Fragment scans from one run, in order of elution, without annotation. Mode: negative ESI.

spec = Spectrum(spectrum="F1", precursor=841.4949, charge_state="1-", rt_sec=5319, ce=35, productMz=[518.5885, 679.6715, 693.8935, 737.7293, 766.7773, 778.5214, 780.5905, 782.6611, 794.6477, 795.9490, 798.6030, 801.4070, 814.4713, 824.0724], h=[0.653, 0.602, 0.477, 0.479, 0.453, 0.684, 0.463, 0.950, 0.435, 0.634, 0.979, 0.746, 0.921, 1.000])

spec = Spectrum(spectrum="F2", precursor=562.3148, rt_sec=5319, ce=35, productMz=[269.0944, 347.3378, 365.3140, 431.3528, 544.2405], h=[0.374, 1.000, 0.748, 0.099, 0.022])

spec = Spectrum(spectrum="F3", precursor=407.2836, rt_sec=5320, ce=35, productMz=[343.3949, 389.3856], h=[0.057, 1.000])

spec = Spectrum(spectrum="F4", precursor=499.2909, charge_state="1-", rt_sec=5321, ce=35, productMz=[204.9515, 311.2332, 334.0115, 415.0826, 417.2227, 437.5189, 441.4531, 444.9688, 452.8337, 453.5174, 455.4407, 461.7617, 480.9648, 481.7578], h=[0.130, 0.607, 0.518, 0.421, 0.111, 0.385, 1.000, 0.206, 0.375, 0.387, 0.481, 0.313, 0.811, 0.793])

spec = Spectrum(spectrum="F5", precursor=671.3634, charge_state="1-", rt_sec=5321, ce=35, productMz=[234.9536, 242.9692, 277.2252, 349.2769, 393.9564, 411.2751, 420.4210, 436.7210, 490.0339, 558.7561, 629.2076, 653.5688, 654.2325, 656.0925], h=[0.096, 0.083, 1.000, 0.248, 0.089, 0.071, 0.071, 0.100, 0.114, 0.086, 0.094, 0.346, 0.101, 0.070])

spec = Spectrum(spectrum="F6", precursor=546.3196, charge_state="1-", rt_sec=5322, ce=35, productMz=[349.4239], h=[1.000])

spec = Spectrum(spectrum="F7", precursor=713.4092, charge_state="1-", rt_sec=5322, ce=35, productMz=[249.2738, 258.1773, 431.2684, 437.0424, 459.3975, 468.2210, 485.1268, 487.5492, 645.2867, 666.8994, 667.5152, 669.6929, 695.3945, 698.4891], h=[0.261, 0.145, 0.790, 0.153, 0.669, 0.150, 0.793, 0.185, 0.547, 1.000, 0.572, 0.144, 0.456, 0.176])

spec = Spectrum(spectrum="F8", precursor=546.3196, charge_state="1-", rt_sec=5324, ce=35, productMz=[349.3124], h=[1.000])

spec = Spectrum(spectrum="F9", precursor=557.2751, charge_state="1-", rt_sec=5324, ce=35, productMz=[163.0099, 249.2458, 263.2060, 325.2913, 412.1416, 497.2630, 511.3845, 513.3321, 538.8798, 539.5769], h=[0.208, 1.000, 0.023, 0.031, 0.048, 0.065, 0.089, 0.486, 0.125, 0.111])

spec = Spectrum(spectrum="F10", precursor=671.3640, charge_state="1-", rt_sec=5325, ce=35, productMz=[213.2096, 275.2867, 277.2475, 278.2726, 349.1357, 350.2048, 367.2791, 418.4586, 611.5187, 626.3632, 628.6438, 635.1455, 653.9783, 654.9085], h=[0.116, 0.073, 1.000, 0.491, 0.075, 0.216, 0.209, 0.135, 0.103, 0.153, 0.123, 0.155, 0.322, 0.099])

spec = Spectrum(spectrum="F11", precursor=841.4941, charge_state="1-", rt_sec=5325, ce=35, productMz=[273.2556, 529.5405, 532.5153, 597.0477, 653.2446, 677.0552, 694.1800, 712.8330, 734.6453, 780.5039, 792.0359, 796.2667, 805.3530, 824.1111], h=[0.369, 0.189, 0.357, 0.223, 0.304, 0.282, 0.174, 0.269, 0.169, 0.389, 0.233, 1.000, 0.160, 0.415])

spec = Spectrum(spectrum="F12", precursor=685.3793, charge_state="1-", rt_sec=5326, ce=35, productMz=[249.1992, 389.1127, 407.2354, 424.3812, 485.1617, 621.4839, 639.2009], h=[0.256, 0.029, 0.075, 0.025, 0.066, 0.021, 1.000])

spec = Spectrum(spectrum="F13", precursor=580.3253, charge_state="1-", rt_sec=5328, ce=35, productMz=[348.3076, 365.3008, 366.4218, 562.3806, 563.3687], h=[0.035, 0.088, 0.086, 0.293, 1.000])

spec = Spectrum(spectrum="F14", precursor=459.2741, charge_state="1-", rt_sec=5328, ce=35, productMz=[144.9915, 163.0905, 219.0379, 313.2948, 412.7030, 413.3194, 415.3988, 432.7856, 441.2835], h=[1.000, 0.020, 0.046, 0.047, 0.023, 0.067, 0.070, 0.027, 0.084])

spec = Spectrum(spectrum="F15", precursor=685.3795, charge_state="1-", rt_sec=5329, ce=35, productMz=[249.3003, 277.3019, 278.2482, 407.2737, 423.3480, 484.9684, 621.4003, 639.2641], h=[0.223, 0.038, 0.032, 0.074, 0.031, 0.080, 0.026, 1.000])

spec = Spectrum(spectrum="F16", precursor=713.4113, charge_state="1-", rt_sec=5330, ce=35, productMz=[415.1605, 418.2277, 461.4319, 485.0956, 485.9519, 532.6779, 642.6236, 651.8642, 666.7599, 668.3593, 670.5532, 678.2087, 695.8726, 696.8324], h=[0.280, 0.234, 0.262, 0.417, 0.295, 0.228, 0.164, 0.177, 0.285, 1.000, 0.275, 0.280, 0.723, 0.497])

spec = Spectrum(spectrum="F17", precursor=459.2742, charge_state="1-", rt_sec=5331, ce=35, productMz=[144.9682, 313.3348, 352.8948, 398.1853, 413.2718, 430.4795, 440.9979], h=[1.000, 0.094, 0.026, 0.022, 0.053, 0.021, 0.072])

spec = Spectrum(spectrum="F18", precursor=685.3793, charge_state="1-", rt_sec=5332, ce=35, productMz=[200.8863, 253.1346, 403.4279, 407.3214, 408.0427, 425.0908, 485.3312, 622.3287, 639.1645, 640.1290, 650.3894, 652.2197, 663.2697, 668.1006], h=[0.041, 0.022, 0.027, 0.080, 0.029, 0.065, 0.059, 0.053, 0.276, 1.000, 0.037, 0.072, 0.022, 0.082])

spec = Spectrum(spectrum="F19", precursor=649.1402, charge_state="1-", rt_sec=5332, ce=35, productMz=[374.3233, 448.0822, 487.6616, 529.3917, 561.9207, 576.1674, 580.4715, 584.2816, 603.5084, 604.3063, 605.3275, 620.7136, 631.6270, 633.2089], h=[0.034, 0.034, 0.060, 0.046, 0.045, 0.052, 0.043, 0.080, 0.035, 0.047, 1.000, 0.054, 0.059, 0.058])

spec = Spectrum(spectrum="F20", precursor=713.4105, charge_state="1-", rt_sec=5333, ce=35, productMz=[249.1610, 382.2967, 386.3945, 456.2076, 458.4044, 460.6629, 466.5368, 485.1400, 486.2565, 510.3898, 655.5563, 667.9756, 670.5688, 697.1098], h=[0.226, 0.150, 0.141, 0.112, 0.132, 0.161, 0.170, 0.517, 0.268, 0.130, 0.267, 1.000, 0.164, 0.121])

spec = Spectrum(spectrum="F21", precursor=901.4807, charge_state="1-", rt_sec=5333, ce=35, productMz=[367.8224, 396.3369, 412.9744, 415.2198, 500.9933, 513.0836, 518.5549, 563.5414, 570.3208, 665.4831, 855.4458, 882.5267, 883.8104, 884.7185], h=[0.134, 0.278, 0.329, 0.590, 0.303, 0.429, 0.357, 0.238, 0.535, 0.235, 1.000, 0.150, 0.570, 0.750])

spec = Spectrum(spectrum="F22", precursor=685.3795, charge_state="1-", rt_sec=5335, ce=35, productMz=[249.1639, 250.1269, 260.2175, 406.3844, 425.3594, 469.5367, 485.9706, 511.4905, 539.5439, 640.0231, 648.4902, 665.9084, 667.8957, 668.6808], h=[0.227, 0.045, 0.028, 0.037, 0.057, 0.023, 0.025, 0.045, 0.043, 1.000, 0.108, 0.027, 0.027, 0.125])

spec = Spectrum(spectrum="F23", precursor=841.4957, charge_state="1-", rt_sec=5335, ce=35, productMz=[307.2463, 559.2871, 605.3666, 645.6387, 717.1528, 764.9461, 773.4676, 778.7797, 780.2890, 781.1990, 797.8365, 799.4710, 804.7247, 823.4565], h=[0.285, 0.311, 0.214, 0.328, 0.309, 0.196, 0.174, 0.708, 0.528, 0.368, 1.000, 0.207, 0.174, 0.945])

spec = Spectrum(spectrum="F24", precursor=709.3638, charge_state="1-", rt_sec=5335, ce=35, productMz=[425.0195, 447.2365, 449.3030, 509.1743, 579.1865, 625.2234, 663.1035, 665.3846, 690.9945], h=[0.039, 0.021, 0.024, 0.086, 0.386, 0.021, 1.000, 0.021, 0.073])

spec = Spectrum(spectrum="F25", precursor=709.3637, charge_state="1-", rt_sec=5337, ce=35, productMz=[434.4683, 509.2209, 579.1321, 625.4609, 663.0783, 690.5342, 691.5332], h=[0.022, 0.158, 0.252, 0.023, 1.000, 0.026, 0.043])

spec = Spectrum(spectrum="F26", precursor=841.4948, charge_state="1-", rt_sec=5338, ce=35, productMz=[279.1917, 311.3257, 596.2054, 665.6260, 741.3374, 757.0911, 765.5179, 766.7431, 781.4600, 794.3651, 796.9263, 805.5488, 823.2648, 824.0396], h=[0.142, 0.189, 0.383, 0.269, 0.338, 0.551, 0.408, 0.197, 0.263, 0.804, 0.381, 0.141, 1.000, 0.323])

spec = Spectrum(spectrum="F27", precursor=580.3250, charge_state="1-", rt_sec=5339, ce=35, productMz=[281.0587, 347.1811, 348.4188, 365.3687, 535.4507, 545.1531, 562.3391, 563.4172], h=[0.022, 0.040, 0.047, 0.101, 0.022, 0.021, 0.621, 1.000])

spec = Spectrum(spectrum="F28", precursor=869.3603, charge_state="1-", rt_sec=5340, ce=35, productMz=[286.1488, 322.3926, 597.0213, 598.4419, 673.3439, 688.6441, 716.3823, 777.3745, 793.6302, 796.8608, 801.8262, 822.6133, 850.5749, 851.6863], h=[0.392, 0.245, 0.701, 0.250, 0.287, 0.265, 0.373, 0.422, 1.000, 0.833, 0.353, 0.305, 0.913, 0.481])

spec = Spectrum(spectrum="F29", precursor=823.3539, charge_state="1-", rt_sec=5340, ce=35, productMz=[268.9926, 311.1479, 443.3627, 545.1534, 563.2250, 567.2222, 673.3588, 691.4919, 805.3206], h=[1.000, 0.052, 0.067, 0.113, 0.419, 0.087, 0.050, 0.499, 0.042])

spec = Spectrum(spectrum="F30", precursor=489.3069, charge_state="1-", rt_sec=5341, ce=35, productMz=[279.2595, 443.0599, 443.7586, 445.5051, 471.3133], h=[0.310, 1.000, 0.027, 0.031, 0.026])

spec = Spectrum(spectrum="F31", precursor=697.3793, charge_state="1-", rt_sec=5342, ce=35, productMz=[305.9078, 366.0360, 401.4020, 402.3604, 420.1487, 443.6646, 462.1559, 485.4765, 551.5071, 563.1550, 651.5372, 652.3974, 679.3535, 680.2914], h=[0.027, 0.026, 0.055, 0.034, 0.032, 0.066, 0.063, 0.025, 0.032, 0.029, 0.441, 1.000, 0.049, 0.086])

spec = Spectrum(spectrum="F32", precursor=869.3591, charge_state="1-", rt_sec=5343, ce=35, productMz=[346.2983, 659.4721, 663.0567, 668.6245, 705.0375, 739.8444, 753.5676, 795.6216, 807.5455, 822.0468, 823.3468, 850.6987, 851.8885, 862.0880], h=[0.243, 0.253, 0.582, 0.450, 0.479, 0.280, 0.238, 0.287, 0.432, 0.267, 0.447, 1.000, 0.251, 0.331])

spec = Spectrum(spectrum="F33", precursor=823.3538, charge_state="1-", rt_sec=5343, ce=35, productMz=[268.0052, 269.0938, 311.2199, 443.2198, 545.2164, 563.2318, 567.4123, 585.3359, 673.4649, 691.5180, 804.8486], h=[0.034, 1.000, 0.043, 0.082, 0.173, 0.429, 0.021, 0.050, 0.035, 0.493, 0.033])

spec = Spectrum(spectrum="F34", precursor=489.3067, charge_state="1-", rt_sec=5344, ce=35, productMz=[279.2020, 405.1711, 443.0323, 454.3160, 471.2849], h=[0.310, 0.026, 1.000, 0.025, 0.026])

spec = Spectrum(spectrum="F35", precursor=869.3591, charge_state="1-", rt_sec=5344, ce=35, productMz=[277.3013, 422.4357, 492.3741, 544.3763, 591.3872, 794.4705, 802.5086, 805.6253, 809.7054, 825.4916, 842.6785, 851.6829, 852.3014, 853.0016], h=[0.187, 0.189, 0.099, 0.388, 0.099, 0.393, 0.150, 0.141, 0.105, 0.152, 0.177, 0.876, 1.000, 0.230])

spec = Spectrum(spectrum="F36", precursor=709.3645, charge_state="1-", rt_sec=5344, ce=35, productMz=[281.3053, 367.3040, 448.2238, 509.4461, 510.3083, 580.3727, 663.5667, 664.1771, 692.3502], h=[0.026, 0.023, 0.067, 0.096, 0.084, 0.134, 0.202, 1.000, 0.022])

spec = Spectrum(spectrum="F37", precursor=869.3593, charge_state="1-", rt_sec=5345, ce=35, productMz=[295.2709, 333.2956, 616.6932, 704.6517, 731.6957, 739.4024, 750.6739, 773.6372, 788.8460, 805.7359, 809.8079, 823.5824, 847.7405, 852.1680], h=[0.386, 0.282, 0.302, 0.712, 0.246, 0.238, 0.211, 0.209, 0.271, 0.478, 0.178, 0.308, 0.229, 1.000])

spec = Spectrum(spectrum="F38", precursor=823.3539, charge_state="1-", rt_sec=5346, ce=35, productMz=[269.0032, 270.0688, 311.0737, 397.2347, 443.1519, 545.2322, 546.3461, 563.2324, 564.3057, 567.3513, 585.4431, 673.5543, 691.4100, 692.5280], h=[1.000, 0.124, 0.052, 0.027, 0.071, 0.147, 0.029, 0.370, 0.105, 0.050, 0.053, 0.042, 0.391, 0.130])

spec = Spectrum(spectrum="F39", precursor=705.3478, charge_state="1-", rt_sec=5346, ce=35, productMz=[269.1584, 277.3184, 311.0989, 383.0432, 391.1454, 392.8014, 414.3129, 445.3621, 563.8159, 587.4025, 645.7405, 666.2141, 686.8801, 687.6832], h=[0.147, 1.000, 0.165, 0.364, 0.091, 0.100, 0.107, 0.123, 0.084, 0.141, 0.229, 0.086, 0.222, 0.132])

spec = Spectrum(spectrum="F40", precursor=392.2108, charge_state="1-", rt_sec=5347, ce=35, productMz=[276.2068, 277.2831], h=[1.000, 0.467])

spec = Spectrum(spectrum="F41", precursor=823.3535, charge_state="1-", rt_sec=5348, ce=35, productMz=[268.0473, 269.1201, 270.1589, 311.0524, 397.2618, 443.2803, 545.1991, 563.2664, 564.2944, 567.3241, 585.3428, 673.4675, 691.4302, 692.5256], h=[0.040, 1.000, 0.132, 0.031, 0.027, 0.065, 0.132, 0.369, 0.101, 0.051, 0.055, 0.034, 0.368, 0.177])

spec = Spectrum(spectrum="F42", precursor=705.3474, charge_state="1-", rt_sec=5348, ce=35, productMz=[269.0740, 277.2656, 383.0831, 401.2868, 436.2008, 445.2846, 482.3268, 539.5044, 587.5202, 636.2495, 645.3743, 660.9092, 663.4101, 687.4114], h=[0.118, 1.000, 0.293, 0.118, 0.110, 0.074, 0.103, 0.069, 0.046, 0.046, 0.089, 0.060, 0.044, 0.198])

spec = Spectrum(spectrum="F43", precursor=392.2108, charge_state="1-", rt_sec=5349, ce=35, productMz=[276.2017, 277.2701], h=[1.000, 0.281])

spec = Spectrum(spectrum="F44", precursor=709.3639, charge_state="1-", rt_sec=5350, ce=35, productMz=[279.2697, 280.0825, 425.2173, 508.7355, 510.1183, 538.8613, 579.3594, 580.3320, 608.8646, 654.5074, 663.3353, 664.1856, 681.1978, 691.6973], h=[0.334, 0.060, 0.048, 0.075, 0.132, 0.100, 0.072, 0.176, 0.061, 0.114, 0.258, 1.000, 0.052, 0.204])

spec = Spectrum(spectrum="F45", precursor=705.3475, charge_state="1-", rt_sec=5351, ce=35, productMz=[269.2471, 277.2655, 278.1886, 375.3310, 383.2757, 384.4294, 401.2012, 427.4213, 588.6352, 645.5416, 646.4727, 660.0330, 687.4868, 688.5810], h=[0.076, 1.000, 0.324, 0.069, 0.364, 0.131, 0.054, 0.119, 0.054, 0.126, 0.059, 0.070, 0.063, 0.332])

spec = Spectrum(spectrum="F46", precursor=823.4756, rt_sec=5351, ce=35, productMz=[269.0830, 270.1586, 311.1429, 397.3018, 443.1885, 545.1787, 563.2280, 567.3879, 585.4429, 673.4454, 691.4791], h=[1.000, 0.021, 0.042, 0.035, 0.073, 0.202, 0.371, 0.039, 0.072, 0.040, 0.385])

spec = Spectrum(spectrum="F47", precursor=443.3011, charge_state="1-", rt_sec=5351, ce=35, productMz=[279.2589, 293.0910, 387.1712, 397.2486, 425.3073], h=[1.000, 0.078, 0.026, 0.032, 0.060])

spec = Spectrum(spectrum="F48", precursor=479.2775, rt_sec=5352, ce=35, productMz=[225.9976, 269.1555, 279.2334, 293.3208, 367.4513, 379.3744, 397.1337, 405.1972, 419.6783, 433.3005, 435.0016, 443.2150, 460.8720, 463.6833], h=[0.099, 0.144, 1.000, 0.088, 0.098, 0.080, 0.081, 0.087, 0.085, 0.246, 0.119, 0.504, 0.349, 0.096])

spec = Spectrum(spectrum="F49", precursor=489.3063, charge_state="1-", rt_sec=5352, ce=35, productMz=[280.3422, 427.8226, 431.0555, 443.0117, 444.1051, 444.7463, 454.1958, 455.1693, 472.1020, 473.1558], h=[0.198, 0.048, 0.028, 0.094, 1.000, 0.030, 0.156, 0.024, 0.068, 0.061])

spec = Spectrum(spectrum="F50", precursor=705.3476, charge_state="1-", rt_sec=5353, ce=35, productMz=[269.0335, 277.3053, 278.2769, 383.2844, 384.1406, 393.4542, 401.0593, 427.2965, 445.0233, 645.3930, 646.5736, 667.1015, 687.5836, 688.7936], h=[0.087, 1.000, 0.538, 0.474, 0.132, 0.063, 0.092, 0.080, 0.093, 0.133, 0.198, 0.052, 0.307, 0.120])

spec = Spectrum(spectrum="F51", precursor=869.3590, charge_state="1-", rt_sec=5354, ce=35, productMz=[308.1472, 448.5222, 540.5183, 572.3232, 592.4919, 629.4100, 671.4847, 736.3613, 784.7709, 792.2266, 835.6467, 837.6744, 852.6888, 853.5883], h=[0.541, 0.421, 0.696, 0.192, 0.553, 0.706, 0.237, 1.000, 0.305, 0.192, 0.503, 0.330, 0.765, 0.958])

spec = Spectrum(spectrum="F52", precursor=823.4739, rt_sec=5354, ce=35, productMz=[269.0571, 270.1872, 311.1271, 443.1952, 545.3247, 563.2081, 567.3799, 585.4050, 673.4676, 691.4078, 692.6717, 805.3179], h=[1.000, 0.029, 0.054, 0.056, 0.153, 0.325, 0.075, 0.083, 0.045, 0.518, 0.036, 0.022])

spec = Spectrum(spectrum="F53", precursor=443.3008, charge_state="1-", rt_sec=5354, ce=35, productMz=[279.3212, 293.1370, 353.2805, 387.4464, 425.0541], h=[1.000, 0.045, 0.021, 0.048, 0.043])

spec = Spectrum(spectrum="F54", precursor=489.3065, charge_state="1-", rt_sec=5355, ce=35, productMz=[279.3045, 280.3230, 427.1715, 443.2260, 444.2161, 445.1069, 454.3309, 455.5169, 468.4884, 472.2353], h=[0.074, 0.248, 0.022, 0.237, 1.000, 0.022, 0.193, 0.027, 0.058, 0.054])

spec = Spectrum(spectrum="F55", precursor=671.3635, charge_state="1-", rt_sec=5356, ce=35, productMz=[207.0575, 329.3828, 448.9945, 506.5059, 513.1757, 537.7682, 563.2628, 585.2340, 587.2175, 603.3699, 607.0909, 625.1112, 653.4974, 656.5908], h=[0.053, 0.052, 0.126, 0.046, 1.000, 0.092, 0.046, 0.153, 0.061, 0.172, 0.152, 0.132, 0.213, 0.076])

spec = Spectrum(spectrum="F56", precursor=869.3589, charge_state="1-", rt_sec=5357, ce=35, productMz=[287.2880, 419.1593, 481.7303, 535.4291, 578.3043, 600.4583, 618.8177, 621.0333, 673.6589, 683.4841, 694.3445, 825.3274, 826.8029, 852.9689], h=[0.296, 0.583, 0.339, 0.304, 0.292, 0.417, 0.806, 0.329, 0.278, 0.347, 0.426, 0.300, 0.315, 1.000])

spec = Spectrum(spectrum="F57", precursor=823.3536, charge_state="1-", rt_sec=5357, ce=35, productMz=[269.0621, 270.1316, 270.9630, 443.1978, 444.2057, 545.2845, 546.3571, 563.2820, 564.3055, 586.5071, 674.3843, 692.4249, 693.4461, 806.4741], h=[1.000, 0.641, 0.064, 0.075, 0.064, 0.134, 0.153, 0.159, 0.482, 0.085, 0.075, 0.614, 0.161, 0.067])

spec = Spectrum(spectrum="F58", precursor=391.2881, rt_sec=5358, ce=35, productMz=[276.1478, 345.2628, 373.4260], h=[1.000, 0.077, 0.023])

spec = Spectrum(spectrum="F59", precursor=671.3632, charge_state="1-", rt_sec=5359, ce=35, productMz=[277.1516, 349.1154, 509.4706, 513.0008, 543.1877, 563.3096, 567.4964, 586.7990, 597.0694, 607.2291, 625.0865, 627.3630, 628.3481, 653.6069], h=[1.000, 0.045, 0.136, 0.417, 0.091, 0.057, 0.175, 0.060, 0.050, 0.272, 0.398, 0.257, 0.051, 0.159])

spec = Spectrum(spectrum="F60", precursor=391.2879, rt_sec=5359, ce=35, productMz=[276.1647, 345.1647, 373.4092], h=[1.000, 0.082, 0.021])

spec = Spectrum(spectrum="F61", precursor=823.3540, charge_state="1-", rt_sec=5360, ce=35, productMz=[269.0795, 270.1767, 311.1746, 443.2749, 545.2061, 546.3659, 563.2637, 564.2087, 586.2632, 674.6593, 691.3969, 692.4365, 693.4026, 705.4974], h=[1.000, 0.569, 0.058, 0.062, 0.053, 0.187, 0.136, 0.228, 0.072, 0.066, 0.053, 0.509, 0.148, 0.079])

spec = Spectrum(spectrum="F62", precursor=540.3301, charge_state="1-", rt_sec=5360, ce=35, productMz=[213.9951, 241.0948, 255.9476, 480.7968, 481.4548, 494.2097, 495.5756, 496.3655, 497.1553, 509.4472, 511.8387, 523.5159], h=[0.027, 0.028, 0.024, 0.208, 1.000, 0.056, 0.159, 0.039, 0.037, 0.026, 0.027, 0.124])

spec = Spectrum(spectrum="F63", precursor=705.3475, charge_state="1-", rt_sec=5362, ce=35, productMz=[221.2758, 278.1962, 303.1530, 335.3050, 383.2529, 384.2637, 403.4479, 562.6458, 646.2961, 653.5604, 661.2203, 671.7124, 688.3122, 689.8009], h=[0.323, 0.942, 0.244, 0.204, 0.365, 0.622, 0.164, 0.213, 0.813, 0.164, 1.000, 0.222, 0.398, 0.323])

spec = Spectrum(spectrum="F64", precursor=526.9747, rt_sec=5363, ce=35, productMz=[194.1380, 224.9217, 243.1923, 296.2375, 347.3270, 425.0797, 442.9771, 451.5402, 463.0726, 483.6945, 488.4501, 491.6647, 508.0686, 509.2486], h=[0.033, 0.124, 0.035, 0.072, 0.049, 0.036, 1.000, 0.059, 0.748, 0.051, 0.039, 0.036, 0.081, 0.473])

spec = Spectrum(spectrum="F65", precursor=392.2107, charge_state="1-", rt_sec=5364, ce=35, productMz=[276.1821], h=[1.000])

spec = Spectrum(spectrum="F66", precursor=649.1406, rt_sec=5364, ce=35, productMz=[332.2726, 381.3434, 447.3853, 559.9914, 565.4891, 575.8967, 588.2975, 595.5666, 602.7712, 605.3263, 612.3863, 630.4809, 631.2885, 640.3491], h=[0.035, 0.037, 0.038, 0.091, 0.044, 0.054, 0.050, 0.082, 0.060, 1.000, 0.035, 0.045, 0.074, 0.046])

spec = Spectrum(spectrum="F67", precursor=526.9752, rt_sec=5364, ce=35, productMz=[225.0535, 291.2103, 324.1613, 374.2866, 443.1732, 462.4747, 463.0891, 481.4497, 483.0084, 484.4463, 487.0057, 490.8978, 508.3314, 509.4985], h=[0.105, 0.052, 0.072, 0.056, 1.000, 0.158, 0.560, 0.066, 0.118, 0.051, 0.047, 0.082, 0.110, 0.489])

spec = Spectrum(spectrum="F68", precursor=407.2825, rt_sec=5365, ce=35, productMz=[343.4350, 389.3496], h=[0.073, 1.000])

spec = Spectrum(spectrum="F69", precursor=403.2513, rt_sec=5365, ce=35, productMz=[150.9146, 152.8832, 164.9914, 203.0119, 236.9408, 315.2896, 339.2520, 341.3181, 357.1342, 359.0090, 367.1669, 384.8236, 385.4366, 387.4174], h=[0.145, 0.269, 0.143, 0.103, 0.161, 0.156, 1.000, 0.230, 0.433, 0.096, 0.076, 0.247, 0.693, 0.405])

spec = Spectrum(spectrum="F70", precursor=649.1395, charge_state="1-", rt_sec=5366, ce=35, productMz=[313.3122, 324.0986, 394.3217, 417.2507, 449.1800, 520.3087, 529.8146, 553.7145, 577.1055, 593.5279, 603.4838, 605.0990, 630.6729, 631.5320], h=[0.071, 0.046, 0.049, 0.110, 0.107, 0.084, 0.075, 0.054, 0.044, 0.118, 0.089, 1.000, 0.264, 0.139])

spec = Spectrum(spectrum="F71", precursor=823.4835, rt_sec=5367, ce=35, productMz=[269.1216, 270.2039, 311.0428, 392.1866, 397.2797, 442.9599, 545.1842, 563.2578, 564.1343, 567.3615, 585.2480, 691.5114, 692.6137, 715.3270], h=[1.000, 0.055, 0.080, 0.040, 0.070, 0.039, 0.302, 0.339, 0.043, 0.042, 0.105, 0.601, 0.031, 0.030])

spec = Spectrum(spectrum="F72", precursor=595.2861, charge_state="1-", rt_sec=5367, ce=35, productMz=[243.1572, 277.2809, 317.2571, 335.2532, 413.3686, 431.3630, 475.7343, 531.2143, 537.8201, 541.1796, 559.9736, 576.8514, 577.8156, 578.7801], h=[0.563, 1.000, 0.208, 0.192, 0.572, 0.626, 0.107, 0.404, 0.108, 0.112, 0.104, 0.328, 0.179, 0.211])

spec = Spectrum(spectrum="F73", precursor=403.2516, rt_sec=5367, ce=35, productMz=[153.0868, 176.1841, 218.1339, 238.8626, 269.0927, 291.2572, 309.3550, 339.2583, 357.0760, 357.7832, 359.2740, 384.9258, 387.4020, 388.1737], h=[0.345, 0.106, 0.082, 0.202, 0.135, 0.144, 0.181, 0.563, 0.752, 0.086, 0.440, 0.229, 1.000, 0.105])

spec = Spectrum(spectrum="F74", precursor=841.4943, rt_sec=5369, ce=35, productMz=[510.5184, 587.2796, 667.4564, 683.6632, 707.5657, 753.8964, 755.0621, 757.7687, 781.3734, 795.4290, 822.0598, 823.4387, 824.3862, 839.3583], h=[0.109, 0.152, 0.105, 0.572, 0.203, 0.147, 0.190, 0.327, 0.354, 0.328, 0.263, 0.521, 1.000, 0.255])

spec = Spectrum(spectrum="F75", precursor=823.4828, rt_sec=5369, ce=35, productMz=[268.2692, 269.0519, 311.0905, 431.3192, 443.1806, 481.3477, 545.2834, 563.3408, 564.3393, 567.3608, 585.3690, 673.4534, 691.5201, 692.2480], h=[0.098, 1.000, 0.068, 0.046, 0.090, 0.055, 0.529, 0.709, 0.055, 0.059, 0.099, 0.066, 0.718, 0.056])

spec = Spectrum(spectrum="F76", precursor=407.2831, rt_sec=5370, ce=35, productMz=[343.4011, 389.3448], h=[0.063, 1.000])

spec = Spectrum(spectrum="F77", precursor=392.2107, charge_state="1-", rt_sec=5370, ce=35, productMz=[124.0150, 126.0047, 276.2030, 277.2496, 278.1760, 294.7787], h=[0.022, 0.022, 0.406, 0.831, 1.000, 0.022])

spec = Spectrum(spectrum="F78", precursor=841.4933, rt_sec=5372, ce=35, productMz=[525.3574, 573.2042, 585.8766, 621.2834, 647.2543, 675.4503, 722.8569, 777.0358, 779.5458, 780.9384, 796.5207, 807.7853, 819.3293, 822.8817], h=[0.458, 0.483, 0.533, 0.584, 0.783, 0.545, 0.634, 0.533, 0.406, 0.757, 0.790, 1.000, 0.853, 0.482])

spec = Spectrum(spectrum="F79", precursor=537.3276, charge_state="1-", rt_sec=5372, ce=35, productMz=[225.2238, 235.0431, 367.1674, 384.1181, 453.1342, 491.3253, 494.1991, 508.7978, 517.1207, 519.4888, 537.3205], h=[0.032, 0.032, 0.037, 0.022, 0.042, 1.000, 0.034, 0.041, 0.064, 0.076, 0.020])

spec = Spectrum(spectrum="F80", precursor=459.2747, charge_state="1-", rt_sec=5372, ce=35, productMz=[144.9385, 163.2051, 313.1812, 387.3404, 415.2093, 434.0418, 441.2313, 443.5124, 451.1433, 453.3245], h=[1.000, 0.021, 0.150, 0.036, 0.097, 0.039, 0.093, 0.098, 0.031, 0.020])

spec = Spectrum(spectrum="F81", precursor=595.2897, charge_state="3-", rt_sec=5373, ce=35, productMz=[243.0465, 277.3478, 297.4091, 317.2487, 393.5410, 413.3455, 431.2098, 489.5617, 505.3333, 531.0737, 551.7973, 559.0652, 563.1855, 576.4929], h=[0.591, 1.000, 0.106, 0.274, 0.125, 0.945, 0.547, 0.106, 0.096, 0.729, 0.310, 0.241, 0.131, 0.133])

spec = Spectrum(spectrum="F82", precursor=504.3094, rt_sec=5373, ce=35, productMz=[307.3072, 486.2773], h=[1.000, 0.020])

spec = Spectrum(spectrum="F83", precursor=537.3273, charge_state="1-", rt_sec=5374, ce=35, productMz=[253.0819, 491.2544, 519.0576, 521.5334], h=[0.062, 1.000, 0.131, 0.061])

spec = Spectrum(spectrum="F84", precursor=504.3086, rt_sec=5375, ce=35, productMz=[307.3257, 486.2394], h=[1.000, 0.021])

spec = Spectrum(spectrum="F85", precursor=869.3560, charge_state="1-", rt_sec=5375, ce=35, productMz=[496.3674, 579.3585, 591.3915, 598.1585, 599.1824, 792.6479, 796.9323, 821.2479, 824.8339, 832.2849, 837.4668, 841.3878, 850.5212, 852.3329], h=[1.000, 0.448, 0.519, 0.461, 0.601, 0.382, 0.470, 0.572, 0.797, 0.430, 0.499, 0.894, 0.573, 0.521])

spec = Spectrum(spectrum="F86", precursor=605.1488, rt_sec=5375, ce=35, productMz=[182.9536, 269.1435, 270.1002, 431.2572, 443.2668, 445.5248, 455.1044, 473.2452, 504.4222, 545.3442, 558.4080, 563.2719, 587.5181, 601.1264], h=[0.022, 1.000, 0.048, 0.029, 0.052, 0.026, 0.021, 0.414, 0.042, 0.432, 0.026, 0.805, 0.059, 0.023])

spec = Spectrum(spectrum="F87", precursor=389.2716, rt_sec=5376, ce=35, productMz=[343.3340, 371.3216, 372.3056, 373.3489], h=[0.034, 1.000, 0.118, 0.139])

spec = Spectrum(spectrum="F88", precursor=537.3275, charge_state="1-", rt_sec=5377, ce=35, productMz=[253.2598, 254.2403, 291.9706, 316.1191, 453.1325, 476.3089, 492.1967, 494.5338, 500.3315, 502.2067, 519.5974, 520.2759, 521.0875], h=[0.022, 0.050, 0.028, 0.026, 0.042, 0.083, 1.000, 0.054, 0.030, 0.025, 0.030, 0.126, 0.084])

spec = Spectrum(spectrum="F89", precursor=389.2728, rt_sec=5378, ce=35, productMz=[343.2094, 371.3168, 372.3723, 373.3689], h=[0.062, 1.000, 0.133, 0.114])

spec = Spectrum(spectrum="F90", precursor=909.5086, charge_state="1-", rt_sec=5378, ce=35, productMz=[293.1473, 309.2142, 573.8875, 643.4223, 650.8500, 753.6036, 761.5070, 805.2747, 822.5143, 825.2270, 845.3062, 863.8925, 890.9150, 907.8987], h=[0.274, 0.286, 0.295, 0.203, 0.233, 0.466, 0.231, 0.203, 1.000, 0.287, 0.634, 0.281, 0.846, 0.346])

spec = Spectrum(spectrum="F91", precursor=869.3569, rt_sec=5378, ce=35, productMz=[359.9500, 379.2257, 439.2515, 441.1288, 483.8965, 537.4218, 671.4877, 675.4192, 685.1851, 697.3962, 711.5038, 828.0055, 851.4800, 852.5229], h=[0.305, 0.364, 0.725, 0.590, 0.274, 0.609, 0.295, 0.434, 0.399, 0.347, 0.648, 0.565, 1.000, 0.353])

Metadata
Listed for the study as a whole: Petroselinum crispum, blank sample
Acquired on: LTQ-FT (Thermo Fisher Scientific)
Sample: cultivar: Paramount; organism: Petroselinum crispum; tissue: shoot; treatment: cultivation shelf grown
Study: LC-MS analysis of parsley
Repository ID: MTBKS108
